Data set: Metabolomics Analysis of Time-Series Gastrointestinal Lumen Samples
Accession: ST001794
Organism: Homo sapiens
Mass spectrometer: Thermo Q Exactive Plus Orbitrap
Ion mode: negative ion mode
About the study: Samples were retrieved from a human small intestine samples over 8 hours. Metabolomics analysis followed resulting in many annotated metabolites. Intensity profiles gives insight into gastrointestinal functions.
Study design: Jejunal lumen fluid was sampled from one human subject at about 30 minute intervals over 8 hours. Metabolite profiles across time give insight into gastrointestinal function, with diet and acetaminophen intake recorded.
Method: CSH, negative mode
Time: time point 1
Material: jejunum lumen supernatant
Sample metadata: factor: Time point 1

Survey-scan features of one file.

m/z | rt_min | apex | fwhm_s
322.948 | 8.82 | 1.5e5 | 3
121.028 | 8.82 | 1.4e5 | 6
224.022 | 8.82 | 5.6e4 | 4
234.981 | 8.83 | 7.5e4 | 5
334.949 | 8.84 | 6.9e4 | 5
160.972 | 8.84 | 6.2e4 | 2
383.174 | 8.84 | 6.0e4 | 6
213.089 | 8.84 | 1.6e5 | 2
384.970 | 8.84 | 1.4e5 | 2
486.899 | 8.85 | 1.5e5 | 2
176.982 | 8.85 | 1.5e5 | 5
577.413 | 8.85 | 1.0e5 | 17
270.974 | 8.85 | 6.2e4 | 7
158.970 | 8.85 | 6.2e4 | 3
146.964 | 8.86 | 7.1e4 | 6
214.127 | 8.86 | 6.2e4 | 26
214.012 | 8.86 | 5.6e4 | 5
239.095 | 8.87 | 6.2e4 | 10
143.023 | 8.87 | 5.8e4 | 5
217.007 | 8.87 | 5.6e4 | 5
465.324 | 8.87 | 5.5e4 | 5
159.101 | 8.87 | 5.5e4 | 3
135.034 | 8.87 | 2.7e5 | 9
129.054 | 8.87 | 5.6e4 | 14
136.990 | 8.88 | 6.8e4 | 9
215.081 | 8.88 | 6.2e4 | 10
212.926 | 8.89 | 3.0e5 | 3
146.023 | 8.89 | 1.2e5 | 9
213.015 | 8.89 | 6.1e4 | 31
166.992 | 8.89 | 5.5e4 | 4
374.894 | 8.89 | 5.9e4 | 2
332.995 | 8.89 | 5.9e4 | 5
705.550 | 8.89 | 5.6e4 | 3
220.995 | 8.90 | 9.6e4 | 4
143.990 | 8.90 | 5.5e4 | 5
297.997 | 8.91 | 1.1e5 | 7
412.965 | 8.91 | 1.1e5 | 16
450.314 | 8.91 | 1.0e5 | 10
302.968 | 8.91 | 6.5e4 | 8
394.287 | 8.91 | 5.8e4 | 3
212.099 | 8.91 | 2.2e5 | 2
404.950 | 8.91 | 7.3e4 | 9
418.966 | 8.91 | 6.2e4 | 5
242.985 | 8.92 | 1.1e5 | 6
157.010 | 8.92 | 6.5e4 | 15
322.893 | 8.93 | 6.9e4 | 19
138.018 | 8.93 | 6.3e4 | 7
306.955 | 8.93 | 5.6e4 | 3
141.022 | 8.93 | 1.5e5 | 8
118.028 | 8.94 | 2.0e5 | 28
795.593 | 8.94 | 6.3e4 | 4
234.981 | 8.94 | 5.6e4 | 6
212.052 | 8.96 | 3.0e5 | 11
316.103 | 8.96 | 1.7e5 | 3
306.026 | 8.96 | 7.0e4 | 26
135.034 | 8.96 | 2.3e5 | 4
263.012 | 8.96 | 1.3e5 | 21
218.962 | 8.96 | 7.0e4 | 14
370.867 | 8.97 | 1.3e5 | 9
129.091 | 8.97 | 1.3e5 | 5
220.995 | 8.97 | 7.3e4 | 8
359.152 | 8.98 | 7.5e4 | 28
434.979 | 8.98 | 7.1e4 | 9
286.111 | 8.98 | 6.5e4 | 6
302.088 | 8.98 | 5.5e4 | 5
224.022 | 8.99 | 7.3e4 | 15
216.996 | 8.99 | 7.2e4 | 5
159.977 | 8.99 | 6.6e4 | 7
143.990 | 8.99 | 5.6e4 | 4
212.927 | 9.00 | 2.8e5 | 2
211.226 | 9.00 | 2.7e5 | 3
199.169 | 9.00 | 1.8e5 | 3
325.183 | 9.00 | 1.7e5 | 8
270.974 | 9.00 | 6.1e4 | 6
412.917 | 9.01 | 1.6e5 | 2
508.935 | 9.01 | 1.4e5 | 4
482.984 | 9.01 | 5.5e4 | 4
286.911 | 9.02 | 1.8e5 | 4
159.101 | 9.02 | 1.1e5 | 5
284.267 | 9.03 | 1.5e5 | 4
118.968 | 9.03 | 1.4e5 | 2
705.551 | 9.03 | 1.2e5 | 4
482.332 | 9.03 | 5.8e4 | 4
212.106 | 9.03 | 7.4e4 | 6
440.948 | 9.03 | 6.6e4 | 13
405.302 | 9.03 | 6.3e4 | 6
215.081 | 9.03 | 5.9e4 | 2
213.089 | 9.04 | 1.8e5 | 10
418.966 | 9.04 | 5.5e4 | 5
213.133 | 9.05 | 1.6e5 | 10
483.326 | 9.05 | 1.2e5 | 3
508.348 | 9.05 | 7.6e4 | 11
274.971 | 9.05 | 5.7e4 | 4
173.956 | 9.06 | 2.0e5 | 24
777.590 | 9.06 | 1.3e5 | 3
391.273 | 9.06 | 1.2e5 | 6
334.950 | 9.06 | 7.2e4 | 8
232.964 | 9.06 | 6.9e4 | 5
394.262 | 9.06 | 6.5e4 | 15
577.413 | 9.08 | 1.2e5 | 5
119.945 | 9.08 | 7.0e4 | 15
135.034 | 9.08 | 2.5e5 | 5
486.898 | 9.08 | 1.1e5 | 4
215.080 | 9.08 | 8.6e4 | 7
136.990 | 9.08 | 5.8e4 | 4
226.054 | 9.09 | 1.2e5 | 5
212.096 | 9.10 | 2.4e5 | 5
139.005 | 9.10 | 3.6e5 | 2
116.024 | 9.10 | 7.4e4 | 18
373.046 | 9.10 | 6.7e4 | 3
211.066 | 9.10 | 6.2e4 | 4
212.099 | 9.11 | 2.1e5 | 4
316.103 | 9.12 | 1.7e5 | 9
227.201 | 9.12 | 1.4e5 | 9
447.216 | 9.12 | 7.2e4 | 4
420.321 | 9.12 | 6.2e4 | 6
256.082 | 9.12 | 6.5e4 | 15
121.028 | 9.13 | 1.4e5 | 6
142.040 | 9.13 | 6.3e4 | 5
256.956 | 9.14 | 1.5e5 | 2
409.243 | 9.14 | 1.3e5 | 8
215.081 | 9.14 | 1.2e5 | 2
242.985 | 9.14 | 5.5e4 | 4
336.963 | 9.14 | 1.8e5 | 4
266.962 | 9.14 | 7.5e4 | 5
274.971 | 9.14 | 7.1e4 | 4
138.018 | 9.16 | 1.3e5 | 4
297.997 | 9.16 | 7.3e4 | 8
234.981 | 9.16 | 6.1e4 | 4
468.969 | 9.16 | 5.6e4 | 6
523.000 | 9.16 | 6.5e4 | 5
155.945 | 9.17 | 1.4e5 | 4
213.023 | 9.17 | 1.4e5 | 3
139.005 | 9.18 | 3.6e5 | 6
137.026 | 9.18 | 2.3e5 | 18
310.901 | 9.18 | 1.4e5 | 4
619.460 | 9.18 | 1.3e5 | 2
448.995 | 9.18 | 1.1e5 | 5
404.951 | 9.18 | 1.1e5 | 14
795.594 | 9.18 | 6.7e4 | 7
482.332 | 9.18 | 6.6e4 | 12
298.129 | 9.19 | 2.0e5 | 17
374.013 | 9.19 | 6.1e4 | 4
292.010 | 9.19 | 5.5e4 | 7
220.995 | 9.19 | 1.5e5 | 3
300.911 | 9.19 | 1.4e5 | 4
383.174 | 9.19 | 1.1e5 | 6
332.270 | 9.19 | 6.0e4 | 4
143.023 | 9.19 | 5.8e4 | 3
256.082 | 9.21 | 6.3e4 | 8
119.024 | 9.21 | 6.2e4 | 7
140.985 | 9.21 | 2.3e5 | 4
210.930 | 9.21 | 1.3e5 | 3
482.985 | 9.21 | 1.0e5 | 7
362.981 | 9.21 | 7.8e4 | 4
334.106 | 9.21 | 7.7e4 | 4
373.046 | 9.21 | 6.4e4 | 4
226.053 | 9.21 | 6.0e4 | 4
135.034 | 9.22 | 2.6e5 | 8
157.085 | 9.22 | 1.2e5 | 10
201.024 | 9.23 | 2.0e5 | 10
820.640 | 9.23 | 1.2e5 | 7
705.551 | 9.23 | 5.7e4 | 4
322.893 | 9.24 | 1.1e5 | 8
215.067 | 9.24 | 9.3e4 | 4
455.249 | 9.24 | 6.0e4 | 3
302.088 | 9.24 | 5.6e4 | 4
215.081 | 9.24 | 1.3e5 | 2
242.984 | 9.24 | 6.6e4 | 4
114.935 | 9.24 | 5.9e4 | 3
192.957 | 9.25 | 6.9e4 | 11
418.912 | 9.25 | 6.0e4 | 3
508.935 | 9.26 | 1.1e5 | 6
159.977 | 9.26 | 8.7e4 | 27
239.095 | 9.26 | 6.8e4 | 8
256.956 | 9.26 | 6.5e4 | 12
316.103 | 9.27 | 1.5e5 | 6
146.023 | 9.27 | 1.2e5 | 6
232.964 | 9.27 | 6.2e4 | 9
297.997 | 9.27 | 5.8e4 | 8
218.962 | 9.27 | 7.2e4 | 5
233.154 | 9.27 | 6.2e4 | 2
212.047 | 9.28 | 2.1e5 | 4
154.995 | 9.29 | 6.2e4 | 10
140.985 | 9.30 | 2.2e5 | 3
212.051 | 9.30 | 2.0e5 | 15
332.994 | 9.30 | 5.7e4 | 4
129.091 | 9.31 | 1.3e5 | 2
391.275 | 9.31 | 1.3e5 | 5
420.322 | 9.31 | 1.2e5 | 8
115.919 | 9.32 | 1.5e5 | 4
196.024 | 9.32 | 6.9e4 | 22
213.089 | 9.33 | 1.8e5 | 5
140.984 | 9.34 | 2.3e5 | 7
141.009 | 9.34 | 1.3e5 | 4
318.979 | 9.34 | 1.3e5 | 3
306.955 | 9.34 | 6.8e4 | 5
135.034 | 9.35 | 2.5e5 | 7
211.222 | 9.35 | 1.7e5 | 3
409.243 | 9.36 | 6.3e4 | 4
242.984 | 9.36 | 6.3e4 | 4
486.899 | 9.36 | 6.2e4 | 6
494.920 | 9.36 | 1.6e5 | 2
373.045 | 9.36 | 1.2e5 | 7
359.997 | 9.36 | 6.8e4 | 6
214.127 | 9.36 | 5.7e4 | 7
212.096 | 9.37 | 3.0e5 | 12
379.267 | 9.37 | 1.5e5 | 3
126.091 | 9.37 | 1.4e5 | 2
404.896 | 9.37 | 1.2e5 | 3
330.914 | 9.37 | 6.0e4 | 6
213.134 | 9.38 | 1.7e5 | 14
157.085 | 9.38 | 1.3e5 | 5
166.982 | 9.38 | 6.0e4 | 8
159.101 | 9.38 | 5.6e4 | 9
173.956 | 9.38 | 1.9e5 | 7
322.947 | 9.38 | 1.5e5 | 3
220.995 | 9.38 | 6.8e4 | 10
508.984 | 9.38 | 6.7e4 | 4
137.026 | 9.39 | 2.2e5 | 5
173.117 | 9.39 | 1.3e5 | 3
215.081 | 9.39 | 1.1e5 | 8
212.048 | 9.40 | 2.3e5 | 7
577.413 | 9.40 | 1.3e5 | 8
146.964 | 9.40 | 1.2e5 | 3
135.034 | 9.41 | 2.9e5 | 11
213.089 | 9.41 | 1.7e5 | 9
359.030 | 9.41 | 7.3e4 | 3
394.261 | 9.41 | 5.8e4 | 3
176.948 | 9.41 | 1.2e5 | 2
454.953 | 9.42 | 6.5e4 | 7
242.985 | 9.42 | 5.7e4 | 3
262.926 | 9.43 | 1.6e5 | 2
196.024 | 9.43 | 7.2e4 | 5
396.929 | 9.43 | 1.6e5 | 5
148.112 | 9.43 | 1.6e5 | 12
450.313 | 9.43 | 1.2e5 | 4
256.082 | 9.43 | 1.2e5 | 10
234.981 | 9.43 | 6.2e4 | 7
418.966 | 9.43 | 6.1e4 | 5
398.986 | 9.44 | 1.9e5 | 7
440.948 | 9.44 | 1.3e5 | 9
374.013 | 9.44 | 6.4e4 | 7
118.968 | 9.45 | 1.5e5 | 2
278.938 | 9.45 | 1.3e5 | 3
297.997 | 9.45 | 7.5e4 | 19
116.024 | 9.45 | 6.7e4 | 3
795.593 | 9.45 | 6.6e4 | 11
322.893 | 9.45 | 5.8e4 | 5
276.942 | 9.45 | 1.8e5 | 9
213.019 | 9.45 | 1.7e5 | 21
216.996 | 9.45 | 7.4e4 | 20
139.006 | 9.46 | 4.3e5 | 17
359.152 | 9.46 | 1.4e5 | 3
232.978 | 9.46 | 1.3e5 | 8
448.995 | 9.46 | 1.3e5 | 12
270.974 | 9.47 | 6.7e4 | 21
143.990 | 9.47 | 6.0e4 | 13
154.995 | 9.48 | 7.2e4 | 5
212.927 | 9.48 | 3.2e5 | 7
213.136 | 9.48 | 1.6e5 | 6
470.267 | 9.49 | 5.8e4 | 3
218.962 | 9.50 | 7.0e4 | 9
412.917 | 9.50 | 1.4e5 | 5
483.326 | 9.50 | 1.3e5 | 3
820.641 | 9.50 | 1.3e5 | 5
330.963 | 9.50 | 6.6e4 | 2
196.024 | 9.50 | 5.5e4 | 3
233.923 | 9.51 | 1.4e5 | 3
137.026 | 9.52 | 2.2e5 | 3
439.282 | 9.52 | 1.4e5 | 6
619.460 | 9.52 | 1.2e5 | 12
242.985 | 9.52 | 1.2e5 | 5
405.303 | 9.52 | 1.1e5 | 11
138.018 | 9.52 | 7.6e4 | 24
414.886 | 9.52 | 7.2e4 | 3
396.929 | 9.53 | 1.6e5 | 3
129.054 | 9.53 | 5.9e4 | 7
211.222 | 9.53 | 1.4e5 | 2
220.019 | 9.53 | 1.2e5 | 4
263.012 | 9.54 | 1.5e5 | 2
136.990 | 9.54 | 1.4e5 | 3
232.964 | 9.54 | 1.4e5 | 4
192.957 | 9.54 | 1.2e5 | 9
215.081 | 9.54 | 8.4e4 | 5
262.020 | 9.55 | 2.1e5 | 9
227.201 | 9.55 | 1.3e5 | 4
352.977 | 9.56 | 1.2e5 | 6
140.984 | 9.56 | 2.4e5 | 5
212.099 | 9.56 | 2.0e5 | 11
362.981 | 9.56 | 1.3e5 | 3
370.867 | 9.56 | 7.8e4 | 9
486.899 | 9.56 | 7.2e4 | 4
220.995 | 9.56 | 6.7e4 | 5
383.174 | 9.56 | 6.6e4 | 15
409.244 | 9.57 | 1.2e5 | 12
211.066 | 9.58 | 7.7e4 | 5
359.152 | 9.58 | 6.4e4 | 8
188.970 | 9.58 | 1.6e5 | 3
213.133 | 9.58 | 1.5e5 | 6
297.152 | 9.58 | 6.5e4 | 8
212.052 | 9.61 | 2.5e5 | 13
226.054 | 9.61 | 1.2e5 | 8
215.081 | 9.61 | 8.2e4 | 7
288.908 | 9.61 | 1.3e5 | 3
135.034 | 9.63 | 2.6e5 | 8
266.962 | 9.63 | 7.3e4 | 19
280.978 | 9.63 | 6.8e4 | 5
418.911 | 9.63 | 6.1e4 | 3
115.919 | 9.63 | 1.7e5 | 5
325.183 | 9.63 | 1.6e5 | 7
439.282 | 9.63 | 1.3e5 | 3
384.971 | 9.63 | 7.8e4 | 3
216.996 | 9.63 | 7.6e4 | 7
116.971 | 9.64 | 4.4e5 | 31
336.909 | 9.64 | 1.1e5 | 8
482.331 | 9.64 | 7.4e4 | 4
213.015 | 9.64 | 6.6e4 | 8
497.000 | 9.64 | 5.6e4 | 3
116.927 | 9.65 | 1.4e5 | 3
508.935 | 9.65 | 1.3e5 | 3
157.010 | 9.65 | 6.2e4 | 5
427.017 | 9.65 | 6.0e4 | 4
507.373 | 9.65 | 2.0e5 | 5
127.036 | 9.65 | 6.9e4 | 16
143.990 | 9.65 | 6.7e4 | 4
374.893 | 9.65 | 5.5e4 | 3
118.028 | 9.66 | 2.1e5 | 6
322.893 | 9.66 | 6.9e4 | 10
256.956 | 9.66 | 6.7e4 | 7
795.592 | 9.66 | 5.5e4 | 3
482.985 | 9.67 | 1.2e5 | 11
274.971 | 9.67 | 6.7e4 | 8
212.048 | 9.67 | 1.9e5 | 6
242.984 | 9.67 | 7.2e4 | 6
302.968 | 9.67 | 6.8e4 | 6
214.127 | 9.67 | 5.6e4 | 3
181.008 | 9.68 | 1.4e5 | 5
185.046 | 9.68 | 6.3e4 | 3
143.070 | 9.68 | 5.6e4 | 4
214.011 | 9.69 | 6.4e4 | 4
619.461 | 9.71 | 1.3e5 | 3
483.326 | 9.71 | 1.3e5 | 5
212.039 | 9.71 | 1.3e5 | 6
370.867 | 9.71 | 7.5e4 | 44
140.985 | 9.71 | 2.5e5 | 2
288.030 | 9.71 | 1.6e5 | 3
272.095 | 9.71 | 7.6e4 | 5
427.017 | 9.71 | 6.9e4 | 6
166.992 | 9.71 | 6.7e4 | 13
334.106 | 9.71 | 5.9e4 | 6
469.210 | 9.71 | 5.7e4 | 7
298.129 | 9.72 | 2.2e5 | 15
171.138 | 9.72 | 2.2e5 | 4
196.024 | 9.72 | 7.6e4 | 12
129.054 | 9.72 | 6.7e4 | 7
211.227 | 9.73 | 2.6e5 | 8
215.081 | 9.73 | 9.6e4 | 5
300.125 | 9.73 | 5.8e4 | 4
129.974 | 9.73 | 5.5e4 | 9
270.974 | 9.73 | 7.2e4 | 11
266.962 | 9.73 | 7.0e4 | 6
212.052 | 9.74 | 2.2e5 | 3
212.099 | 9.74 | 2.0e5 | 3
292.891 | 9.74 | 1.8e5 | 3
404.950 | 9.74 | 1.2e5 | 7
537.015 | 9.74 | 6.6e4 | 7
212.106 | 9.75 | 8.9e4 | 3
388.029 | 9.76 | 6.3e4 | 5
383.174 | 9.76 | 6.3e4 | 7
468.969 | 9.76 | 1.2e5 | 3
227.201 | 9.77 | 7.1e4 | 7
137.026 | 9.78 | 2.0e5 | 13
352.977 | 9.78 | 1.2e5 | 9
215.067 | 9.78 | 7.1e4 | 4
159.101 | 9.78 | 6.7e4 | 33
166.982 | 9.78 | 6.5e4 | 9
217.038 | 9.78 | 5.9e4 | 8
418.966 | 9.78 | 6.7e4 | 7
213.135 | 9.79 | 1.8e5 | 10
186.112 | 9.79 | 1.5e5 | 2
448.995 | 9.79 | 1.3e5 | 3
304.210 | 9.79 | 5.8e4 | 7
286.911 | 9.80 | 1.6e5 | 3
156.980 | 9.80 | 1.6e5 | 6
212.048 | 9.80 | 1.3e5 | 4
234.981 | 9.80 | 5.6e4 | 6
213.021 | 9.81 | 1.8e5 | 14
192.957 | 9.81 | 7.8e4 | 16
146.023 | 9.81 | 7.0e4 | 9
297.997 | 9.81 | 6.6e4 | 3
412.917 | 9.81 | 1.9e5 | 3
420.322 | 9.82 | 1.4e5 | 3
160.972 | 9.82 | 1.2e5 | 9
126.997 | 9.82 | 8.6e4 | 12
128.003 | 9.84 | 1.7e5 | 4
306.955 | 9.84 | 6.9e4 | 9
318.979 | 9.84 | 6.8e4 | 6
805.622 | 9.84 | 6.5e4 | 4
434.980 | 9.84 | 5.7e4 | 10
